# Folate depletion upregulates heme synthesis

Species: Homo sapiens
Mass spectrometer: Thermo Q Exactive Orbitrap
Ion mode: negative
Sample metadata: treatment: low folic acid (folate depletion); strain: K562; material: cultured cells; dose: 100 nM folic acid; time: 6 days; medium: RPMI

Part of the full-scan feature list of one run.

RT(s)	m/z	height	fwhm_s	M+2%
116	426.067	1.5e5	12	-
116	333.046	1.4e5	9	-
116	442.099	1.3e5	25	-
116	351.083	1.2e5	29	-
116	456.078	1.2e5	19	-
116	446.094	1.0e5	21	-
116	482.094	9.8e4	9	-
116	365.063	7.8e4	17	-
116	410.073	7.6e4	28	-
116	282.207	7.4e4	6	-
117	317.087	3.6e5	8	-
117	337.068	3.4e5	16	-
117	353.051	1.5e5	10	-
117	452.278	8.1e4	14	-
118	214.012	4.2e5	9	-
118	264.051	3.1e5	9	-
118	341.051	3.0e5	11	-
118	290.088	2.1e5	9	-
118	326.088	2.0e5	21	-
118	153.019	2.0e5	11	-
118	282.062	1.9e5	31	-
118	504.099	1.6e5	13	-
118	325.057	1.6e5	12	-
118	444.078	1.3e5	17	-
118	289.101	8.8e4	9	-
118	267.014	8.5e4	11	-
118	554.311	8.2e4	15	-
118	239.055	8.1e4	6	-
118	294.025	7.3e4	10	-
119	285.061	2.4e5	12	-
119	253.035	1.1e5	16	-
120	297.061	7.5e5	9	-
120	170.046	7.3e5	9	-
120	399.104	6.8e5	9	-
120	370.078	6.3e5	16	-
120	287.077	6.2e5	9	-
120	255.051	3.8e5	9	-
120	266.989	3.3e5	8	-
120	155.022	3.2e5	9	-
120	192.049	2.9e5	9	-
120	333.091	2.6e5	9	-
120	338.088	2.5e5	16	-
120	323.052	2.2e5	16	-
120	125.035	1.9e5	11	-
120	411.104	1.8e5	10	-
120	428.083	1.7e5	31	-
120	373.078	1.7e5	10	-
120	412.088	1.6e5	27	-
120	170.009	1.5e5	17	-
120	303.062	1.4e5	15	-
120	322.057	1.4e5	17	-
120	396.057	1.1e5	13	-
120	395.073	1.0e5	29	-
120	357.066	9.2e4	13	-
120	398.109	8.7e4	15	-
120	271.082	8.6e4	12	-
120	335.062	8.6e4	10	-
120	268.985	7.8e4	8	-
120	366.083	7.3e4	22	-
120	346.068	7.3e4	6	-
121	415.099	9.6e4	9	-
121	434.094	8.7e4	15	-
122	328.067	4.7e5	19	-
122	225.004	4.4e5	8	-
122	340.067	4.1e5	25	-
122	281.041	3.0e5	11	-
122	312.072	2.7e5	34	-
122	278.030	2.1e5	17	-
122	185.009	2.0e5	13	-
122	384.057	2.0e5	26	-
122	253.046	1.6e5	17	-
122	381.094	1.6e5	13	-
122	181.014	1.5e5	11	-
122	251.031	1.4e5	15	-
122	286.093	1.3e5	12	-
122	357.093	1.2e5	12	-
122	293.041	1.1e5	26	-
122	234.040	1.1e5	10	-
122	153.030	1.0e5	9	-
122	344.098	9.1e4	25	-
122	291.035	8.9e4	6	-
122	487.120	8.2e4	15	-
122	267.051	7.7e4	8	-
123	361.078	5.7e5	11	-
123	389.073	2.5e5	13	-
123	367.078	1.7e5	32	-
123	378.104	9.9e4	11	-
123	335.088	9.7e4	18	-
123	305.078	7.7e4	13	-
124	271.009	7.8e5	9	-
124	345.046	7.0e5	15	-
124	245.030	6.2e5	13	-
124	448.307	5.6e5	13	-
124	296.077	5.3e5	17	-
124	292.046	3.2e5	10	-
124	289.020	2.7e5	10	-
124	252.015	2.7e5	9	-
124	229.134	2.2e5	9	-
124	166.051	2.0e5	19	-
124	369.083	1.9e5	14	-
124	340.031	1.9e5	13	-
124	114.020	1.5e5	9	-
124	438.068	1.4e5	9	-
124	294.062	1.4e5	20	-
124	221.057	1.0e5	11	-
124	257.103	9.7e4	5	-
124	305.041	9.3e4	9	-
126	257.067	4.8e5	6	-
126	346.078	3.7e5	22	-
126	276.072	2.5e5	9	-
126	324.036	1.5e5	19	-
126	89.024	7.3e5	9	-
126	72.993	6.6e5	9	-
126	211.025	4.8e5	15	-
126	251.067	4.5e5	7	-
126	226.072	3.7e5	16	-
126	194.046	3.0e5	17	-
126	372.057	3.0e5	25	-
126	316.103	2.7e5	6	-
126	314.088	2.6e5	10	-
126	133.014	2.3e5	9	-
126	197.045	2.1e5	11	-
126	224.020	2.0e5	10	-
126	230.067	1.5e5	17	-
126	199.061	1.5e5	11	-
126	400.089	1.5e5	30	-
126	283.010	1.4e5	9	-
126	250.035	1.2e5	19	-
126	393.094	1.2e5	11	-
126	357.047	1.0e5	13	-
126	261.061	1.0e5	17	-
126	427.099	8.8e4	30	-
128	332.062	4.1e5	14	-
128	279.062	2.7e5	12	-
128	223.024	2.2e5	6	-
128	237.040	1.4e5	7	-
128	414.068	1.2e5	11	-
128	403.052	9.8e4	17	-
129	129.092	7.6e5	11	-
129	224.056	5.9e5	29	-
129	325.068	5.1e5	18	-
129	187.007	4.1e5	9	-
129	280.046	4.0e5	16	-
129	352.067	3.1e5	24	-
129	252.051	3.0e5	15	-
129	342.083	2.3e5	43	-
129	275.041	1.7e5	11	-
129	172.061	1.6e5	11	-
129	264.015	1.6e5	9	-
129	474.088	1.2e5	9	-
129	418.100	1.2e5	9	-
129	307.067	1.1e5	4	-
129	298.093	8.3e4	13	-
129	439.099	7.8e4	25	-
129	318.046	7.6e4	9	-
129	423.104	7.3e4	11	-
130	277.056	6.1e5	12	-
130	272.049	2.3e5	12	-
130	268.082	9.5e4	15	-
130	357.083	8.3e4	9	-
131	188.056	6.7e5	11	-
131	140.035	6.7e5	39	-
131	327.072	5.5e5	7	-
131	323.088	5.1e5	9	-
131	126.020	4.4e5	13	-
131	182.009	3.9e5	9	-
131	197.057	3.6e5	36	-
131	360.093	2.5e5	12	-
131	346.041	1.8e5	7	-
131	184.061	1.8e5	13	-
131	230.030	1.5e5	6	-
131	229.048	1.5e5	6	-
131	208.025	1.5e5	9	-
131	266.066	1.4e5	17	-
131	396.094	1.3e5	11	-
131	263.067	1.2e5	13	-
131	289.101	1.2e5	9	-
131	265.083	8.9e4	14	-
131	455.094	8.7e4	17	-
131	334.057	8.0e4	15	-
131	320.062	7.5e4	4	-
131	267.026	7.3e4	4	-
132	353.062	1.6e5	27	-
132	390.067	1.4e5	13	-
132	348.094	1.4e5	8	-
132	334.078	1.1e5	15	-
132	365.073	9.5e4	12	-
133	213.004	7.7e5	11	-
133	344.062	7.4e5	16	-
133	195.989	6.5e5	11	-
133	333.091	6.0e5	8	-
133	195.030	5.8e5	11	-
133	339.072	5.3e5	10	-
133	159.030	5.2e5	13	-
133	225.040	4.1e5	8	-
133	305.051	3.6e5	15	-
133	237.051	3.5e5	6	-
133	309.073	3.4e5	10	-
133	222.041	3.1e5	13	-
133	183.030	2.9e5	36	-
